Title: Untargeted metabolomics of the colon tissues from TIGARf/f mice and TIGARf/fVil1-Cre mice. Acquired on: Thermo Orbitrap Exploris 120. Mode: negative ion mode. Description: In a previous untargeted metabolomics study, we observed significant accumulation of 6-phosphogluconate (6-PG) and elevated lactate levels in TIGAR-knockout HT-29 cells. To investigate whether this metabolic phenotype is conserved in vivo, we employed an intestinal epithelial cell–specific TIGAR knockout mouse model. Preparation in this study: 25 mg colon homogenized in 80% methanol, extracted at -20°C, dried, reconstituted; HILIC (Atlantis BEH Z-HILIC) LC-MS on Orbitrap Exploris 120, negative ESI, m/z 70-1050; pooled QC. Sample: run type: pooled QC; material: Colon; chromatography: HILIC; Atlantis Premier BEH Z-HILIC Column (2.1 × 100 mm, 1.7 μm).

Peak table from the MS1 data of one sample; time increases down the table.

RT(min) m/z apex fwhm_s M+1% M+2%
0.41 447.348 1.7e6 3 - -
0.41 461.363 1.5e6 3 - -
0.41 357.210 7.4e5 3 - -
0.42 144.045 4.6e6 1 - -
0.42 337.236 4.3e6 5 - -
0.42 239.129 4.3e6 1 - -
0.42 135.045 2.6e6 1 - -
0.42 234.984 2.5e6 2 - -
0.42 149.061 2.3e6 2 - -
0.42 329.106 2.1e6 1 - -
0.42 169.087 1.8e6 1 - -
0.42 533.348 1.7e6 3 - -
0.42 373.238 9.5e5 2 - -
0.42 191.180 9.2e5 2 - -
0.42 556.268 6.6e5 2 - -
0.42 197.155 3.8e6 1 - -
0.42 407.256 2.6e6 3 - -
0.42 146.025 2.2e6 2 - -
0.42 207.139 1.9e6 2 - -
0.42 309.244 1.8e6 3 - -
0.42 151.040 1.7e6 1 - -
0.42 277.181 1.7e6 2 - -
0.42 411.240 1.5e6 3 - -
0.42 515.338 9.6e5 2 - -
0.42 865.579 8.2e5 2 - -
0.42 341.215 6.7e5 2 - -
0.42 331.258 6.5e5 2 - -
0.43 840.576 3.9e6 6 - -
0.43 283.228 2.4e6 3 - -
0.43 263.005 1.0e6 1 - -
0.43 121.030 4.6e6 2 - -
0.43 138.020 4.1e6 1 - -
0.43 229.181 3.0e6 2 - -
0.43 255.197 2.9e6 3 - -
0.43 313.108 2.2e6 2 - -
0.43 325.157 1.7e6 1 - -
0.43 235.170 1.5e6 3 - -
0.43 363.240 9.9e5 2 - -
0.43 178.051 7.2e5 1 - -
0.43 211.170 2.3e6 2 - -
0.43 244.101 2.0e6 1 - -
0.43 393.064 1.9e6 2 - -
0.43 409.272 1.7e6 4 - -
0.43 198.158 1.6e6 1 - -
0.43 445.332 1.2e6 2 - -
0.43 535.364 1.2e6 3 - -
0.43 245.012 1.1e6 3 - -
0.43 229.018 7.3e5 1 - -
0.43 146.966 6.3e5 2 - -
0.43 360.221 6.0e5 2 - -
0.43 349.238 5.9e5 2 - -
0.43 387.240 5.6e5 2 - -
0.44 253.181 2.1e6 3 - -
0.44 179.108 1.3e6 2 - -
0.44 842.591 1.2e6 4 - -
0.44 261.186 1.2e6 2 - -
0.44 423.251 4.4e5 2 - -
0.44 249.150 3.8e6 2 - -
0.44 277.145 2.5e6 2 - -
0.44 257.212 2.3e6 3 - -
0.44 84.991 1.6e6 1 - -
0.44 359.226 1.5e6 4 - -
0.44 435.311 1.4e6 4 39 36
0.44 431.316 1.3e6 4 - -
0.44 319.191 1.0e6 2 - -
0.44 838.560 9.5e5 4 - -
0.44 475.343 8.5e5 4 - -
0.44 788.544 7.8e5 3 - -
0.44 369.300 7.3e5 3 - -
0.44 500.298 6.3e5 1 - -
0.44 361.199 4.9e5 1 - -
0.45 433.332 3.7e6 3 37 -
0.45 540.294 1.7e6 1 - -
0.45 537.319 1.4e6 2 - -
0.45 301.145 1.4e6 1 - -
0.45 105.989 9.7e5 2 - -
0.45 471.347 9.0e5 4 - -
0.45 273.077 6.0e5 2 - -
0.45 868.606 5.9e5 3 - -
0.45 551.305 5.1e5 1 - -
0.45 183.139 4.4e6 2 19 -
0.45 183.005 2.2e6 1 - -
0.45 363.018 1.5e6 1 - -
0.45 373.274 1.2e6 2 - -
0.45 243.992 9.7e5 1 - -
0.45 253.051 9.3e5 2 - -
0.45 187.088 7.8e5 1 - -
0.45 443.316 7.0e5 3 - -
0.45 499.307 7.0e5 3 - -
0.45 423.238 6.3e5 2 - -
0.45 310.174 5.8e5 2 - -
0.45 491.374 5.5e5 2 - -
0.45 88.040 4.6e5 2 - -
0.45 129.056 4.3e5 2 - -
0.46 131.071 3.6e6 2 - -
0.46 261.113 3.0e6 2 22 -
0.46 235.137 2.4e6 2 - -
0.46 283.192 2.1e6 4 20 -
0.46 93.009 1.8e6 1 - -
0.46 336.226 1.2e6 3 - -
0.46 441.301 1.1e6 4 - -
0.46 630.341 1.1e6 2 - -
0.46 220.147 7.2e5 2 - -
0.46 162.982 4.8e6 1 - -
0.46 221.155 3.7e6 2 - -
0.46 227.165 3.4e6 2 16 -
0.46 271.109 1.1e6 1 - -
0.46 201.024 8.7e5 4 - -
0.46 720.379 7.8e5 1 - -
0.46 403.285 7.1e5 4 - -
0.46 255.124 6.8e5 2 - -
0.46 425.306 5.0e5 2 - -
0.46 158.119 4.1e5 1 - -
0.47 309.171 2.4e6 2 - -
0.47 215.002 2.1e6 1 - -
0.47 272.096 1.4e6 2 - -
0.47 355.285 1.3e6 9 - -
0.47 345.210 1.2e6 4 - -
0.47 844.408 1.1e6 1 - -
0.47 343.285 8.6e5 2 - -
0.47 596.357 7.1e5 2 - -
0.47 521.348 5.8e5 3 - -
0.47 485.327 4.3e6 4 30 -
0.47 169.123 3.6e6 2 - -
0.47 487.343 2.9e6 3 - -
0.47 325.202 2.6e6 4 21 -
0.47 226.007 2.6e6 1 - -
0.47 99.009 2.2e6 2 - -
0.47 583.360 1.8e6 2 - -
0.47 227.004 1.7e6 1 - -
0.47 239.127 1.7e6 2 - -
0.47 287.169 1.6e6 2 - -
0.47 234.974 1.5e6 1 - -
0.47 463.343 1.4e6 3 - -
0.47 379.248 1.4e6 4 - -
0.47 477.358 1.2e6 2 - -
0.47 243.018 1.2e6 1 - -
0.47 559.304 1.1e6 1 - -
0.47 472.218 9.0e5 3 - -
0.47 181.123 8.1e5 2 - -
0.47 489.358 8.0e5 3 - -
0.47 535.304 7.3e5 5 - -
0.47 417.301 6.6e5 2 - -
0.47 269.140 4.7e6 1 - -
0.47 552.273 4.4e6 2 43 -
0.47 501.322 3.3e6 2 52 -
0.47 557.289 2.5e6 2 31 -
0.47 201.150 2.0e6 2 - -
0.47 538.351 1.5e6 2 - -
0.47 608.394 1.5e6 3 - -
0.47 606.378 1.4e6 3 - -
0.47 215.129 1.1e6 2 - -
0.47 251.165 1.0e6 4 - -
0.47 281.176 1.0e6 3 - -
0.47 403.249 9.6e5 2 - -
0.47 526.257 7.4e5 2 - -
0.47 865.502 7.1e5 3 - -
0.47 335.186 7.0e5 2 - -
0.47 885.549 6.9e5 1 - -
0.47 344.244 6.2e5 2 - -
0.48 215.165 5.0e6 2 22 -
0.48 287.223 4.8e6 1 21 -
0.48 187.007 4.6e6 1 - -
0.48 602.346 4.5e6 3 34 -
0.48 335.223 4.4e6 4 - -
0.48 199.134 4.2e6 1 - -
0.48 511.304 3.7e6 2 19 -
0.48 327.254 3.6e6 2 22 -
0.48 506.325 3.5e6 3 - -
0.48 230.013 3.4e6 1 - -
0.48 506.289 3.3e6 2 26 -
0.48 565.362 3.3e6 2 29 -
0.48 245.049 2.8e6 1 - -
0.48 341.196 2.7e6 1 - -
0.48 155.108 2.6e6 1 - -
0.48 604.362 2.6e6 2 33 -
0.48 563.347 2.3e6 1 - -
0.48 533.289 2.1e6 2 41 -
0.48 387.254 1.7e6 2 - -
0.48 274.112 1.7e6 2 - -
0.48 449.291 1.7e6 2 - -
0.48 504.273 1.6e6 1 - -
0.48 263.129 1.5e6 2 - -
0.48 237.150 1.4e6 2 - -
0.48 556.304 1.3e6 3 - -
0.48 485.291 1.2e6 2 - -
0.48 235.134 1.1e6 2 - -
0.48 273.134 1.1e6 2 - -
0.48 461.327 1.1e6 4 - -
0.48 626.346 9.5e5 2 - -
0.48 479.338 7.7e5 3 - -
0.48 638.441 7.3e5 2 - -
0.48 257.139 6.8e5 2 - -
0.48 505.353 6.5e5 4 - -
0.48 343.248 5.3e5 3 - -
0.48 912.633 4.7e6 1 43 -
0.48 187.134 4.4e6 1 - -
0.48 233.118 3.9e6 1 - -
0.48 355.248 3.8e6 2 19 -
0.48 568.362 3.7e6 4 24 -
0.48 481.257 3.3e6 1 - -
0.48 910.618 3.2e6 1 82 -
0.48 271.207 3.0e6 1 - -
0.48 357.264 3.0e6 2 - -
0.48 781.562 2.9e6 1 - -
0.48 504.309 2.8e6 2 48 -
0.48 393.065 2.6e6 1 - -
0.48 339.253 2.4e6 2 - -
0.48 557.321 2.4e6 7 - -
0.48 189.128 2.4e6 1 - -
0.48 359.280 2.0e6 1 - -
0.48 381.264 2.0e6 2 - -
0.48 449.327 1.9e6 1 - -
0.48 847.609 1.8e6 1 - -
0.48 202.054 1.8e6 1 - -
0.48 503.338 1.8e6 2 - -
0.48 255.160 1.7e6 2 - -
0.48 227.129 1.7e6 2 - -
0.48 551.254 1.6e6 1 - -
0.48 540.367 1.6e6 4 32 -
0.48 489.322 1.6e6 2 - -
0.48 637.352 1.6e6 2 - -
0.48 561.331 1.6e6 2 - -
0.48 377.233 1.5e6 2 - -
0.48 397.259 1.5e6 1 - -
0.48 297.134 1.4e6 1 - -
0.48 259.191 1.4e6 1 - -
0.48 447.311 1.4e6 2 - -
0.48 241.145 1.4e6 1 - -
0.48 203.002 1.3e6 1 - -
0.48 344.207 1.3e6 2 - -
0.48 201.113 1.3e6 2 - -
0.48 271.191 1.2e6 2 - -
0.48 846.550 1.2e6 1 - -
0.48 325.238 1.1e6 1 - -
0.48 301.158 1.1e6 1 - -
0.48 490.326 1.1e6 2 - -
0.48 383.243 1.1e6 2 - -
0.48 231.160 1.1e6 1 - -
0.48 349.202 1.0e6 2 - -
0.48 566.383 1.0e6 2 - -
0.48 181.160 1.0e6 3 - -
0.48 251.129 9.7e5 2 - -
0.48 256.192 9.4e5 1 - -
0.48 317.034 9.1e5 2 - -
0.48 495.273 9.1e5 2 - -
0.48 183.103 8.8e5 2 - -
0.48 459.311 8.5e5 4 - -
0.48 283.155 8.5e5 1 - -
0.48 395.244 8.5e5 2 - -
0.48 202.074 7.9e5 2 - -
0.48 497.288 7.1e5 2 - -
0.48 295.155 7.0e5 2 - -
0.48 211.098 6.8e5 1 - -
0.48 535.316 5.1e5 2 - -
0.48 445.296 4.9e5 4 - -
0.49 385.223 4.8e6 1 26 -
0.49 540.330 4.5e6 4 34 -
0.49 522.284 4.4e6 2 31 -
0.49 257.176 4.4e6 1 - -
0.49 460.283 4.3e6 2 30 -
0.49 329.191 4.2e6 1 - -
0.49 487.306 4.0e6 2 38 -
0.49 134.047 3.9e6 1 - -
0.49 597.305 3.8e6 2 - -
0.49 293.016 3.2e6 2 - -
0.49 884.602 3.1e6 2 45 -
0.49 185.118 3.1e6 2 - -
0.49 173.118 3.1e6 1 - -
0.49 177.092 2.6e6 2 - -
0.49 451.306 2.5e6 2 - -
0.49 502.294 2.5e6 2 - -
0.49 371.207 2.5e6 1 - -
0.49 450.206 2.4e6 1 - -
0.49 514.324 2.2e6 1 - -
0.49 438.299 2.2e6 2 - -
0.49 193.090 2.2e6 1 - -
0.49 301.202 2.1e6 1 - -
0.49 296.082 2.1e6 1 - -
0.49 299.223 2.0e6 2 26 -
0.49 254.013 1.9e6 1 - -
0.49 465.285 1.9e6 1 - -
0.49 498.289 1.7e6 1 - -
0.49 373.259 1.6e6 2 - -
0.49 863.604 1.6e6 1 - -
0.49 743.510 1.6e6 1 - -
0.49 270.117 1.5e6 1 - -
0.49 401.164 1.5e6 2 - -
0.49 466.294 1.5e6 2 - -
0.49 98.514 1.4e6 1 - -
0.49 167.108 1.4e6 1 - -
0.49 267.160 1.4e6 2 - -
0.49 299.186 1.3e6 2 - -
0.49 568.268 1.3e6 1 - -
0.49 271.155 1.3e6 2 - -
0.49 269.176 1.3e6 3 - -
0.49 631.349 1.3e6 1 - -
0.49 97.822 1.2e6 2 - -
0.49 339.181 1.1e6 2 - -
0.49 544.268 8.8e5 2 - -
0.49 530.301 8.4e5 2 - -
0.49 255.124 7.9e5 2 - -
0.49 367.212 7.6e5 2 - -
0.49 80.965 7.2e5 2 - -
0.49 377.269 7.1e5 1 - -
0.49 73.029 6.2e5 7 - -
0.49 571.289 5.0e6 2 - -
0.49 526.315 4.0e6 3 33 82
0.49 371.243 3.2e6 2 - -
0.49 367.248 2.2e6 1 - -
0.49 595.289 2.0e6 2 52 -
0.49 171.103 1.9e6 18 - -
0.49 427.262 1.7e6 1 - -
0.49 345.228 1.6e6 2 - -
0.49 301.121 1.5e6 2 - -
0.49 229.145 1.4e6 1 - -
0.49 129.092 1.4e6 1 - -
0.49 403.270 1.3e6 1 - -
0.49 303.218 1.2e6 1 - -
0.49 347.243 1.1e6 1 - -
0.49 387.238 9.9e5 1 - -
0.49 844.570 9.6e5 1 - -
0.49 422.267 8.7e5 2 - -
0.49 359.270 7.1e5 2 - -
0.49 477.322 6.4e5 3 - -
0.49 566.346 6.1e5 2 - -
0.50 570.341 2.0e6 2 - -
0.50 473.289 1.7e6 1 - -
0.50 343.212 1.5e6 2 - -
0.50 621.305 1.1e6 2 - -
0.50 248.080 1.1e6 2 - -
0.50 409.236 1.0e6 2 - -
0.50 474.285 6.4e5 3 - -
0.50 200.129 5.4e5 2 - -
0.50 740.493 1.6e6 3 37 -
0.50 598.308 8.9e5 2 - -
0.50 902.612 7.0e5 4 - -
0.50 558.324 5.5e5 4 - -
0.50 514.285 4.2e5 3 - -
0.51 636.349 2.3e6 7 - -
0.51 89.024 1.2e6 11 - -
0.51 228.161 7.5e5 4 - -
0.51 507.329 7.3e5 3 - -
0.51 273.171 5.8e5 3 - -
0.51 564.350 5.1e5 2 - -
0.51 643.289 4.7e5 2 - -
0.51 1049.678 7.2e5 5 - -
0.51 277.217 6.5e5 2 - -
0.51 468.305 5.9e5 30 - -
0.51 306.252 4.9e5 4 - -
0.51 814.560 4.3e5 3 - -
0.51 387.112 4.2e5 2 - -
0.52 112.986 5.0e6 2 - -
0.52 353.033 3.5e6 3 22 -
0.52 128.035 7.7e5 4 - -
0.52 88.040 5.5e5 47 - -
0.52 93.035 2.4e6 2 - -
0.52 279.081 5.5e5 3 - -
0.52 765.361 5.5e5 3 - -
0.52 217.003 5.3e5 5 - -
0.52 432.224 4.2e5 3 - -
0.53 141.017 1.8e6 3 - -
0.53 79.957 5.5e5 4 - -
0.53 211.134 4.5e6 9 19 -
0.53 159.103 1.2e6 9 - -
0.53 840.576 9.6e5 12 63 -
0.53 554.262 8.6e5 3 - -
0.53 125.899 6.4e5 1 - -
0.53 116.935 4.9e5 5 - -
0.53 817.580 4.5e5 7 - -
0.53 248.973 4.5e5 1 - -
0.54 123.902 1.6e6 3 - -
0.54 114.936 9.5e5 17 - -
0.54 125.900 6.6e5 4 - -
0.54 842.591 5.3e5 2 45 -
0.55 141.017 1.8e6 1 - -
0.55 212.835 4.6e5 5 - -
0.56 109.029 2.2e6 1 - -
0.57 230.997 2.4e6 2 10 -
0.57 189.986 1.3e6 1 - -
0.57 79.957 1.1e6 2 - -
0.57 151.040 5.4e5 3 - -
0.57 168.989 2.3e6 2 - -
0.57 95.025 1.5e6 2 - -
0.58 129.056 1.2e6 2 - -
0.58 664.381 5.9e5 9 - -
0.58 125.036 6.8e5 4 - -
0.59 95.025 1.8e6 3 - -
0.59 188.039 2.2e6 5 - -
0.59 241.083 9.4e5 12 - -
0.59 204.981 6.3e5 2 - -
0.60 467.301 1.8e6 34 - -
0.60 572.218 8.9e5 8 - -
0.60 161.987 5.7e5 2 - -
0.61 408.283 3.7e6 35 - -
0.61 281.139 9.0e5 13 16 -
0.61 146.966 1.1e6 2 - -
0.62 141.017 1.8e6 11 - -
0.63 174.023 1.2e6 4 - -
0.63 509.312 4.7e5 4 32 -
